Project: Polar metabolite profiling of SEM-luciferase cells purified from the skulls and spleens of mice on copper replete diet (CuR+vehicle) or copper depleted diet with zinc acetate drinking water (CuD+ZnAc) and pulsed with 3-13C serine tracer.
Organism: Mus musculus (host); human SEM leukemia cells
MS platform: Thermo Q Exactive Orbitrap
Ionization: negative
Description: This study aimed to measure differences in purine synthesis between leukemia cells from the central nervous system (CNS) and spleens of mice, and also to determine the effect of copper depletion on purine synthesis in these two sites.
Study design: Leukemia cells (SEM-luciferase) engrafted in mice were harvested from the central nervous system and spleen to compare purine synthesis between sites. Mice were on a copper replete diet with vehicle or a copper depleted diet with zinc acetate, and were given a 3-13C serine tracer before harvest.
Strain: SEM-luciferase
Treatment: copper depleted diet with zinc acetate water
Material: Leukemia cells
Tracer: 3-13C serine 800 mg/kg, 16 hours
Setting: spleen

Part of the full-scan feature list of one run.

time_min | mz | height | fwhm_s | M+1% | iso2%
6.83 | 124.994 | 4.2e5 | 65 | - | -
6.83 | 337.332 | 3.6e5 | 60 | - | -
6.83 | 171.103 | 3.5e5 | 68 | - | -
6.83 | 243.180 | 3.3e5 | 13 | - | -
6.85 | 258.024 | 1.2e6 | 16 | - | -
6.85 | 405.086 | 6.4e5 | 60 | - | -
6.85 | 323.080 | 4.4e5 | 15 | - | -
6.85 | 98.490 | 4.2e5 | 35 | - | -
6.85 | 192.041 | 2.5e5 | 12 | - | -
6.85 | 848.608 | 2.4e5 | 23 | - | -
6.87 | 349.015 | 1.3e6 | 16 | - | -
6.87 | 338.079 | 9.9e5 | 22 | - | -
6.87 | 359.025 | 5.6e5 | 18 | - | -
6.87 | 293.070 | 4.5e5 | 16 | - | -
6.87 | 353.037 | 3.9e5 | 21 | - | -
6.87 | 809.126 | 2.1e5 | 9 | - | -
6.88 | 336.063 | 2.7e6 | 22 | - | -
6.88 | 290.993 | 9.9e5 | 27 | - | -
6.88 | 369.015 | 7.6e5 | 14 | - | -
6.88 | 141.020 | 7.0e5 | 29 | - | -
6.88 | 125.900 | 6.0e5 | 14 | - | -
6.88 | 185.007 | 5.2e5 | 16 | - | -
6.88 | 197.980 | 4.1e5 | 17 | - | -
6.88 | 357.069 | 4.0e5 | 16 | - | -
6.88 | 476.011 | 3.6e5 | 15 | - | -
6.90 | 288.999 | 3.0e6 | 28 | - | -
6.90 | 297.154 | 2.4e6 | 70 | - | -
6.90 | 403.557 | 1.8e6 | 17 | 29 | -
6.90 | 336.329 | 1.4e6 | 60 | - | -
6.90 | 376.051 | 1.0e6 | 21 | - | -
6.90 | 299.063 | 6.5e5 | 15 | - | -
6.90 | 380.066 | 5.1e5 | 14 | - | -
6.90 | 227.202 | 4.9e5 | 62 | - | -
6.90 | 311.978 | 4.5e5 | 13 | - | -
6.90 | 244.028 | 4.3e5 | 28 | - | -
6.90 | 373.064 | 3.9e5 | 18 | - | -
6.90 | 379.090 | 3.8e5 | 46 | - | -
6.90 | 395.046 | 3.8e5 | 13 | - | -
6.90 | 154.963 | 3.2e5 | 28 | - | -
6.90 | 341.197 | 3.0e5 | 66 | - | -
6.90 | 381.991 | 2.5e5 | 14 | - | -
6.92 | 349.040 | 2.0e6 | 15 | 14 | -
6.92 | 157.012 | 1.9e6 | 17 | - | -
6.92 | 189.022 | 1.2e6 | 5 | - | -
6.92 | 291.054 | 8.4e5 | 27 | - | -
6.92 | 86.025 | 6.8e5 | 29 | - | -
6.92 | 84.009 | 5.1e5 | 28 | - | -
6.92 | 156.002 | 4.4e5 | 21 | - | -
6.92 | 184.962 | 3.8e5 | 18 | - | -
6.92 | 267.026 | 3.6e5 | 14 | - | -
6.92 | 161.027 | 3.4e5 | 16 | - | -
6.92 | 82.961 | 2.6e5 | 10 | - | -
6.92 | 149.046 | 2.6e5 | 20 | - | -
6.92 | 167.989 | 2.2e5 | 25 | - | -
6.92 | 433.064 | 2.2e5 | 10 | - | -
6.94 | 112.988 | 1.8e6 | 8 | - | -
6.94 | 163.018 | 9.3e5 | 12 | - | -
6.94 | 254.698 | 8.3e5 | 14 | - | -
6.94 | 377.035 | 5.0e5 | 21 | - | -
6.94 | 329.074 | 4.4e5 | 15 | - | -
6.94 | 138.969 | 4.1e5 | 20 | - | -
6.94 | 351.056 | 3.8e5 | 15 | - | -
6.94 | 449.076 | 3.1e5 | 37 | - | -
6.94 | 162.969 | 3.0e5 | 15 | - | -
6.94 | 357.058 | 2.6e5 | 18 | - | -
6.94 | 311.070 | 2.4e5 | 10 | - | -
6.94 | 290.057 | 1.8e5 | 10 | - | -
6.96 | 308.068 | 3.5e6 | 24 | - | -
6.96 | 293.050 | 1.4e6 | 16 | - | -
6.96 | 133.015 | 1.1e6 | 45 | - | -
6.96 | 341.020 | 1.0e6 | 18 | - | -
6.96 | 279.038 | 4.6e5 | 23 | - | -
6.96 | 163.035 | 3.9e5 | 13 | - | -
6.96 | 74.025 | 3.6e5 | 66 | - | -
6.96 | 127.898 | 3.2e5 | 5 | - | -
6.96 | 101.036 | 2.8e5 | 47 | - | -
6.96 | 111.995 | 2.5e5 | 8 | - | -
6.96 | 425.096 | 2.3e5 | 7 | - | -
6.96 | 448.016 | 2.0e5 | 8 | - | -
6.96 | 242.982 | 2.0e5 | 7 | - | -
6.98 | 80.965 | 2.4e6 | 59 | - | -
6.98 | 117.020 | 2.3e6 | 38 | - | -
6.98 | 123.902 | 1.4e6 | 38 | - | -
6.98 | 163.031 | 7.2e5 | 16 | - | -
6.98 | 249.043 | 6.8e5 | 24 | - | -
6.98 | 291.084 | 5.5e5 | 31 | - | -
6.98 | 134.988 | 5.2e5 | 28 | - | -
6.98 | 185.969 | 4.8e5 | 27 | - | -
6.98 | 200.018 | 3.6e5 | 12 | - | -
6.98 | 292.001 | 2.9e5 | 20 | - | -
6.98 | 366.972 | 2.6e5 | 9 | - | -
7.00 | 135.036 | 1.8e6 | 25 | - | -
7.00 | 135.023 | 9.2e5 | 24 | - | -
7.00 | 95.980 | 7.1e5 | 50 | - | -
7.00 | 100.041 | 7.0e5 | 35 | - | -
7.00 | 284.269 | 6.3e5 | 61 | - | -
7.00 | 559.000 | 3.8e5 | 9 | - | -
7.00 | 335.062 | 2.2e5 | 16 | - | -
7.00 | 381.032 | 2.1e5 | 7 | - | -
7.00 | 365.014 | 2.0e5 | 9 | - | -
7.02 | 88.041 | 2.5e6 | 30 | - | -
7.02 | 365.994 | 2.4e6 | 24 | 21 | -
7.02 | 263.059 | 2.1e6 | 24 | - | -
7.02 | 112.988 | 2.0e6 | 6 | - | -
7.02 | 348.056 | 1.1e6 | 17 | - | -
7.02 | 163.019 | 8.5e5 | 20 | - | -
7.02 | 313.024 | 7.1e5 | 13 | - | -
7.02 | 331.029 | 5.0e5 | 27 | - | -
7.02 | 135.039 | 4.4e5 | 21 | - | -
7.02 | 118.999 | 4.3e5 | 84 | - | -
7.02 | 354.069 | 3.6e5 | 21 | - | -
7.02 | 114.020 | 3.4e5 | 73 | - | -
7.02 | 260.050 | 3.2e5 | 13 | - | -
7.04 | 128.983 | 1.0e6 | 27 | - | -
7.04 | 135.073 | 5.4e5 | 6 | - | -
7.04 | 82.030 | 3.0e5 | 46 | - | -
7.04 | 279.073 | 2.3e5 | 14 | - | -
7.04 | 151.981 | 2.1e5 | 14 | - | -
7.06 | 88.004 | 1.4e6 | 53 | - | -
7.06 | 200.986 | 3.1e5 | 5 | - | -
7.06 | 139.976 | 2.6e5 | 15 | - | -
7.06 | 227.005 | 2.5e5 | 9 | - | -
7.08 | 99.009 | 2.9e6 | 14 | - | -
7.08 | 136.995 | 3.8e5 | 29 | - | -
7.10 | 96.970 | 2.4e6 | 35 | - | -
7.10 | 353.055 | 1.7e6 | 33 | - | -
7.10 | 166.055 | 1.2e6 | 18 | - | -
7.10 | 275.014 | 1.1e6 | 5 | - | -
7.10 | 362.994 | 1.1e6 | 5 | - | -
7.10 | 352.058 | 5.3e5 | 21 | - | -
7.10 | 391.070 | 3.6e5 | 29 | - | -
7.10 | 350.055 | 3.3e5 | 13 | - | -
7.10 | 229.036 | 2.7e5 | 22 | - | -
7.10 | 435.079 | 2.1e5 | 21 | - | -
7.12 | 181.072 | 2.7e6 | 15 | 7 | -
7.12 | 191.040 | 1.2e6 | 55 | - | -
7.12 | 116.983 | 1.0e6 | 57 | - | -
7.12 | 88.988 | 9.9e5 | 88 | - | -
7.12 | 363.076 | 5.0e5 | 18 | - | -
7.12 | 163.077 | 4.8e5 | 7 | - | -
7.12 | 100.988 | 3.7e5 | 33 | - | -
7.12 | 118.015 | 2.9e5 | 13 | - | -
7.12 | 311.978 | 2.2e5 | 6 | - | -
7.12 | 374.115 | 2.1e5 | 9 | - | -
7.13 | 325.096 | 3.4e5 | 14 | - | -
7.13 | 297.991 | 3.3e5 | 7 | - | -
7.15 | 333.045 | 4.1e5 | 14 | - | -
7.15 | 94.983 | 2.2e5 | 13 | - | -
7.15 | 327.191 | 2.1e5 | 13 | - | -
7.17 | 294.992 | 2.3e6 | 14 | - | -
7.17 | 298.988 | 1.0e6 | 10 | - | -
7.17 | 341.074 | 5.9e5 | 18 | - | -
7.17 | 361.040 | 3.4e5 | 21 | - | -
7.17 | 96.960 | 2.6e5 | 22 | - | -
7.17 | 380.053 | 2.4e5 | 9 | - | -
7.17 | 330.062 | 2.4e5 | 7 | - | -
7.17 | 154.985 | 1.8e5 | 9 | - | -
7.17 | 171.139 | 1.8e5 | 8 | - | -
7.19 | 174.041 | 1.4e6 | 38 | - | -
7.19 | 296.989 | 1.2e6 | 28 | - | -
7.19 | 247.995 | 9.2e5 | 15 | - | -
7.19 | 220.984 | 8.5e5 | 14 | - | -
7.19 | 160.026 | 7.0e5 | 45 | - | -
7.19 | 343.053 | 6.4e5 | 9 | - | -
7.19 | 353.091 | 3.1e5 | 13 | - | -
7.21 | 248.974 | 2.5e6 | 132 | - | -
7.21 | 232.984 | 9.0e5 | 13 | - | -
7.21 | 323.044 | 8.6e5 | 22 | - | -
7.21 | 136.004 | 8.5e5 | 20 | - | -
7.21 | 362.055 | 6.5e5 | 33 | - | -
7.21 | 379.070 | 5.3e5 | 9 | - | -
7.21 | 390.050 | 3.1e5 | 13 | - | -
7.21 | 388.051 | 2.5e5 | 8 | - | -
7.21 | 171.007 | 2.3e5 | 5 | - | -
7.23 | 192.989 | 1.4e6 | 12 | - | -
7.23 | 217.049 | 6.2e5 | 17 | - | -
7.23 | 194.986 | 5.7e5 | 10 | - | -
7.23 | 353.037 | 2.6e5 | 8 | - | -
7.25 | 145.007 | 3.1e6 | 16 | - | -
7.25 | 202.973 | 1.1e6 | 10 | - | -
7.25 | 540.987 | 4.0e5 | 14 | - | -
7.25 | 130.999 | 2.4e5 | 9 | - | -
7.27 | 136.863 | 7.2e5 | 39 | - | -
7.27 | 334.059 | 5.9e5 | 37 | - | -
7.27 | 132.031 | 2.4e5 | 14 | - | -
7.29 | 213.982 | 2.5e6 | 78 | - | -
7.29 | 157.037 | 5.3e5 | 23 | - | -
7.31 | 144.967 | 1.8e6 | 9 | - | -
7.31 | 311.063 | 1.4e6 | 23 | - | -
7.31 | 305.016 | 8.3e5 | 23 | - | -
7.31 | 185.010 | 8.3e5 | 20 | - | -
7.31 | 157.015 | 3.2e5 | 9 | - | -
7.33 | 158.994 | 1.5e6 | 18 | - | -
7.33 | 285.026 | 7.0e5 | 24 | - | -
7.33 | 316.037 | 5.7e5 | 10 | - | -
7.33 | 307.032 | 3.6e5 | 26 | - | -
7.35 | 145.004 | 1.7e6 | 23 | - | -
7.35 | 318.053 | 1.4e6 | 16 | - | -
7.35 | 320.052 | 6.9e5 | 15 | - | -
7.35 | 305.033 | 5.3e5 | 16 | - | -
7.35 | 344.032 | 5.0e5 | 21 | - | -
7.35 | 346.048 | 4.0e5 | 18 | - | -
7.37 | 289.038 | 3.3e6 | 17 | 15 | -
7.37 | 112.988 | 2.3e6 | 20 | - | -
7.37 | 317.033 | 1.9e6 | 13 | - | -
7.37 | 347.044 | 1.6e6 | 28 | - | -
7.37 | 145.003 | 1.6e6 | 9 | - | -
7.37 | 319.032 | 1.3e6 | 10 | - | -
7.37 | 179.057 | 6.9e5 | 14 | - | -
7.37 | 317.016 | 5.7e5 | 16 | - | -
7.37 | 340.062 | 5.6e5 | 33 | - | -
7.37 | 96.922 | 4.8e5 | 26 | - | -
7.37 | 364.043 | 4.5e5 | 8 | - | -
7.38 | 132.868 | 2.7e6 | 22 | - | -
7.38 | 175.015 | 1.4e6 | 14 | - | -
7.38 | 134.865 | 1.4e6 | 28 | - | -
7.38 | 288.042 | 1.2e6 | 12 | - | -
7.38 | 175.038 | 6.5e5 | 9 | - | -
7.38 | 382.966 | 5.6e5 | 8 | - | -
7.38 | 385.064 | 5.6e5 | 25 | - | -
7.38 | 335.027 | 5.5e5 | 10 | - | -
7.38 | 331.048 | 4.5e5 | 33 | - | -
7.38 | 333.029 | 4.0e5 | 8 | - | -
7.38 | 100.012 | 3.3e5 | 22 | - | -
7.38 | 110.899 | 3.0e5 | 8 | - | -
7.40 | 206.031 | 7.8e5 | 62 | - | -
7.40 | 160.992 | 7.1e5 | 18 | - | -
7.40 | 230.998 | 4.6e5 | 13 | - | -
7.42 | 144.967 | 3.4e6 | 10 | - | -
7.42 | 219.052 | 3.3e6 | 30 | - | -
7.42 | 198.983 | 7.0e5 | 22 | - | -
7.42 | 313.034 | 6.4e5 | 31 | - | -
7.42 | 571.000 | 6.2e5 | 14 | - | -
7.42 | 328.037 | 6.0e5 | 15 | - | -
7.42 | 250.029 | 3.9e5 | 20 | - | -
7.44 | 246.058 | 9.6e5 | 21 | - | -
7.44 | 216.000 | 5.2e5 | 20 | - | -
7.46 | 112.988 | 2.6e6 | 6 | - | -
7.46 | 145.026 | 1.6e6 | 26 | - | -
7.46 | 147.021 | 1.6e6 | 15 | - | -
7.46 | 299.023 | 6.4e5 | 7 | - | -
7.46 | 183.992 | 6.2e5 | 11 | - | -
7.46 | 117.008 | 5.3e5 | 29 | - | -
7.46 | 253.057 | 5.3e5 | 13 | - | -
7.48 | 183.013 | 6.0e5 | 7 | - | -
7.48 | 373.079 | 5.7e5 | 22 | - | -
7.48 | 303.050 | 5.5e5 | 15 | - | -
7.48 | 91.717 | 5.3e5 | 31 | - | -
7.50 | 247.047 | 1.9e6 | 29 | - | -
7.50 | 227.016 | 4.8e5 | 34 | - | -
7.50 | 322.050 | 4.5e5 | 23 | - | -
7.52 | 196.986 | 2.1e6 | 22 | - | -
7.52 | 222.992 | 9.8e5 | 20 | - | -
7.52 | 178.976 | 9.3e5 | 17 | - | -
7.54 | 216.994 | 2.8e6 | 24 | - | -
7.54 | 329.033 | 2.6e6 | 15 | - | -
7.54 | 70.946 | 1.0e6 | 18 | - | -
7.54 | 185.004 | 8.5e5 | 26 | - | -
7.54 | 140.984 | 5.4e5 | 22 | - | -
7.54 | 214.013 | 5.2e5 | 20 | - | -
7.54 | 130.957 | 4.7e5 | 18 | - | -
7.56 | 345.028 | 2.1e6 | 21 | - | -
7.58 | 197.809 | 3.4e6 | 8 | - | -
7.58 | 160.842 | 3.1e6 | 7 | - | -
7.58 | 162.840 | 2.8e6 | 5 | - | -
7.58 | 195.811 | 2.6e6 | 6 | - | -
7.58 | 199.806 | 1.9e6 | 8 | - | -
7.58 | 166.015 | 4.2e5 | 8 | - | -
7.60 | 112.988 | 3.4e6 | 18 | - | -
7.60 | 94.925 | 2.6e6 | 30 | - | -
7.60 | 72.943 | 1.4e6 | 16 | - | -
7.60 | 161.036 | 1.1e6 | 44 | - | -
7.60 | 215.033 | 1.1e6 | 23 | - | -
7.60 | 152.996 | 9.7e5 | 30 | - | -
7.60 | 195.977 | 7.4e5 | 6 | - | -
7.60 | 308.100 | 7.1e5 | 14 | - | -
7.60 | 140.976 | 6.2e5 | 14 | - | -
7.60 | 108.902 | 5.5e5 | 26 | - | -
7.61 | 375.039 | 2.7e6 | 23 | - | -
7.61 | 391.034 | 2.2e6 | 15 | - | -
7.61 | 278.003 | 1.2e6 | 7 | - | -
7.61 | 390.038 | 6.2e5 | 9 | - | -
7.61 | 245.008 | 5.7e5 | 11 | - | -
7.61 | 363.095 | 4.5e5 | 6 | - | -
7.61 | 159.030 | 4.3e5 | 14 | - | -
7.63 | 183.007 | 3.0e6 | 29 | - | -
7.63 | 359.044 | 2.1e6 | 16 | 19 | -
7.63 | 439.150 | 1.4e6 | 14 | - | -
7.63 | 187.026 | 8.8e5 | 11 | - | -
7.63 | 86.001 | 7.9e5 | 26 | - | -
7.63 | 318.053 | 6.9e5 | 15 | - | -
7.63 | 131.024 | 4.1e5 | 16 | - | -
7.63 | 137.035 | 4.1e5 | 14 | - | -
7.65 | 154.063 | 1.9e6 | 25 | - | -
7.65 | 244.024 | 1.3e6 | 15 | - | -
7.65 | 139.985 | 1.1e6 | 17 | - | -
7.65 | 217.036 | 9.4e5 | 11 | - | -
7.65 | 245.039 | 7.6e5 | 40 | - | -
7.65 | 172.026 | 5.8e5 | 21 | - | -
7.65 | 293.052 | 5.7e5 | 11 | - | -
7.65 | 331.046 | 5.2e5 | 11 | - | -
7.67 | 212.003 | 3.4e6 | 42 | - | -
7.67 | 201.022 | 2.6e6 | 8 | - | -
7.67 | 123.062 | 2.1e6 | 11 | - | -
7.67 | 89.025 | 2.0e6 | 18 | - | -
7.67 | 275.042 | 1.5e6 | 24 | - | -
7.67 | 124.988 | 1.4e6 | 29 | - | -
7.67 | 155.035 | 1.1e6 | 10 | - | -
7.67 | 163.074 | 1.1e6 | 29 | - | -
7.67 | 237.062 | 9.0e5 | 15 | - | -
7.67 | 235.047 | 8.9e5 | 31 | - | -
7.67 | 130.062 | 7.8e5 | 21 | - | -
7.67 | 352.029 | 7.8e5 | 8 | - | -
7.67 | 263.041 | 7.5e5 | 15 | - | -
7.67 | 358.048 | 6.9e5 | 11 | - | -
7.67 | 578.950 | 6.9e5 | 15 | - | -
7.67 | 335.027 | 5.5e5 | 19 | - | -
7.67 | 123.009 | 5.1e5 | 9 | - | -
7.67 | 291.073 | 5.0e5 | 16 | - | -
7.67 | 213.018 | 4.8e5 | 9 | - | -
7.67 | 379.090 | 4.5e5 | 17 | - | -
7.69 | 228.010 | 1.7e6 | 16 | - | -
7.69 | 391.090 | 1.4e6 | 14 | - | -
7.69 | 212.999 | 1.4e6 | 10 | - | -
7.69 | 549.176 | 1.3e6 | 9 | - | -
7.69 | 350.032 | 8.7e5 | 13 | - | -
7.69 | 183.013 | 6.2e5 | 13 | - | -
7.69 | 285.026 | 5.3e5 | 13 | - | -
7.69 | 200.021 | 4.4e5 | 8 | - | -
7.69 | 145.051 | 4.2e5 | 22 | - | -
7.69 | 562.955 | 4.2e5 | 11 | - | -
7.71 | 337.059 | 2.8e6 | 15 | - | -
7.71 | 174.962 | 1.7e6 | 7 | - | -
7.71 | 383.048 | 1.7e6 | 8 | - | -
7.71 | 215.057 | 1.2e6 | 15 | - | -
7.71 | 355.053 | 1.0e6 | 16 | - | -
7.71 | 179.020 | 9.0e5 | 11 | - | -
7.71 | 308.068 | 8.3e5 | 11 | - | -
7.71 | 371.085 | 7.5e5 | 13 | - | -
7.71 | 201.018 | 6.5e5 | 34 | - | -
7.71 | 137.025 | 5.4e5 | 16 | - | -
7.71 | 136.004 | 5.3e5 | 10 | - | -
7.71 | 451.092 | 4.8e5 | 14 | - | -
7.71 | 83.025 | 4.0e5 | 8 | - | -
7.73 | 357.069 | 2.4e6 | 11 | - | -
7.73 | 431.121 | 5.4e5 | 13 | - | -
7.75 | 223.000 | 1.7e6 | 11 | - | -
7.75 | 125.025 | 1.4e6 | 17 | - | -
7.75 | 369.086 | 1.2e6 | 10 | - | -
7.75 | 233.067 | 1.0e6 | 18 | - | -
7.75 | 588.177 | 7.6e5 | 14 | - | -
7.75 | 143.035 | 7.3e5 | 15 | - | -
7.75 | 336.064 | 5.6e5 | 17 | - | -
7.75 | 230.999 | 4.6e5 | 10 | - | -
7.75 | 199.991 | 4.4e5 | 6 | - | -
7.75 | 260.993 | 4.3e5 | 16 | - | -
7.75 | 139.004 | 3.9e5 | 8 | - | -
7.75 | 438.095 | 2.5e5 | 10 | - | -
7.75 | 164.012 | 2.2e5 | 13 | - | -
7.77 | 75.009 | 1.1e6 | 24 | - | -
7.77 | 402.119 | 1.1e6 | 13 | - | -
7.77 | 366.059 | 8.1e5 | 17 | - | -
7.77 | 224.997 | 7.0e5 | 8 | - | -
7.77 | 173.046 | 6.4e5 | 11 | - | -
7.77 | 310.068 | 4.1e5 | 17 | - | -
7.77 | 349.999 | 3.3e5 | 15 | - | -
7.77 | 353.072 | 3.2e5 | 6 | - | -
7.77 | 160.025 | 2.0e5 | 6 | - | -
7.79 | 364.059 | 1.5e6 | 22 | - | -
7.79 | 448.124 | 1.1e6 | 14 | - | -
7.79 | 383.065 | 9.7e5 | 17 | - | -
7.79 | 466.135 | 3.3e5 | 14 | - | -
7.79 | 362.994 | 2.9e5 | 16 | - | -
7.79 | 154.994 | 2.6e5 | 14 | - | -
7.79 | 361.042 | 2.3e5 | 8 | - | -
7.80 | 353.055 | 2.2e6 | 19 | 17 | -
7.80 | 664.121 | 2.0e6 | 14 | 31 | -
7.80 | 197.023 | 2.0e6 | 15 | - | -
7.80 | 299.103 | 5.4e5 | 10 | - | -
7.80 | 484.101 | 4.0e5 | 8 | - | -
7.80 | 279.073 | 3.8e5 | 17 | - | -
7.80 | 78.959 | 2.4e5 | 17 | - | -
7.82 | 256.096 | 2.7e6 | 13 | 10 | -
7.82 | 226.049 | 7.3e5 | 14 | - | -
7.82 | 297.884 | 4.3e5 | 22 | - | -
7.82 | 316.118 | 4.2e5 | 11 | - | -
7.82 | 380.066 | 3.0e5 | 10 | - | -
7.82 | 275.980 | 2.4e5 | 11 | - | -
7.84 | 348.063 | 2.4e6 | 23 | - | -
7.84 | 563.951 | 1.3e6 | 16 | - | -
7.84 | 363.056 | 1.3e6 | 13 | - | -
7.84 | 304.062 | 1.0e6 | 18 | 23 | -
7.84 | 229.987 | 5.5e5 | 18 | - | -
7.84 | 138.015 | 5.4e5 | 14 | - | -
7.84 | 394.993 | 4.7e5 | 14 | - | -
7.84 | 333.047 | 4.6e5 | 18 | - | -
7.84 | 764.212 | 4.3e5 | 14 | - | -
7.84 | 439.092 | 4.2e5 | 9 | - | -
7.84 | 335.018 | 3.5e5 | 11 | - | -
7.84 | 166.999 | 3.0e5 | 9 | - | -
